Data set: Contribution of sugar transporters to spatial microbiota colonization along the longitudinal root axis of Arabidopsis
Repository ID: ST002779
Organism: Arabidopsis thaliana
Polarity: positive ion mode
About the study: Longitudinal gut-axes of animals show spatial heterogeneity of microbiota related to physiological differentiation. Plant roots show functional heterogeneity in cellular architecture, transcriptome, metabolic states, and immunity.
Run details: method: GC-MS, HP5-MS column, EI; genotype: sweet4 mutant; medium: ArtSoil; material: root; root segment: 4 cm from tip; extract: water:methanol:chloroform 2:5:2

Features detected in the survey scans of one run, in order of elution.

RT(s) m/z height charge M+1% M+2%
1038 505.1 3.2e3 1 39 19
1038 370.1 3.2e3 - - -
1038 413.0 3.0e3 1 41 -
1038 250.9 2.6e3 - - -
1038 490.0 2.1e3 - - -
1038 206.0 2.1e3 - - -
1038 371.0 2.0e3 1 34 -
1038 204.1 4.3e3 - - -
1038 174.1 2.4e3 - - -
1039 144.1 2.7e3 - - -
1040 284.2 6.6e3 - - -
1040 70.0 3.0e3 - - -
1040 152.0 2.4e3 - - -
1042 361.1 4.6e3 1 32 18
1043 331.1 2.5e3 - - -
1043 169.0 1.7e3 - - -
1043 100.0 1.9e3 - - -
1043 368.1 3.0e3 1 37 22
1043 396.1 1.9e3 1 38 21
1043 117.0 7.7e3 - - -
1044 116.0 4.0e3 - - -
1044 161.0 2.0e3 - - -
1044 101.0 2.0e3 - - -
1045 315.0 2.1e3 1 33 21
1045 299.0 2.0e3 - - -
1053 393.1 3.6e3 1 29 16
1053 334.1 1.8e3 - - -
1054 203.0 2.7e3 - - -
1054 85.0 3.6e3 - - -
1054 66.9 1.9e3 - - -
1055 98.0 5.0e3 - - -
1055 194.1 2.3e3 - - -
1057 319.1 3.2e3 1 36 -
1057 156.0 2.4e3 - - -
1057 342.1 4.2e3 1 33 16
1057 128.0 1.7e3 - - -
1057 253.0 3.2e3 - - -
1058 205.1 3.0e3 - - -
1058 290.1 8.0e3 1 31 14
1061 221.0 5.0e3 1 26 15
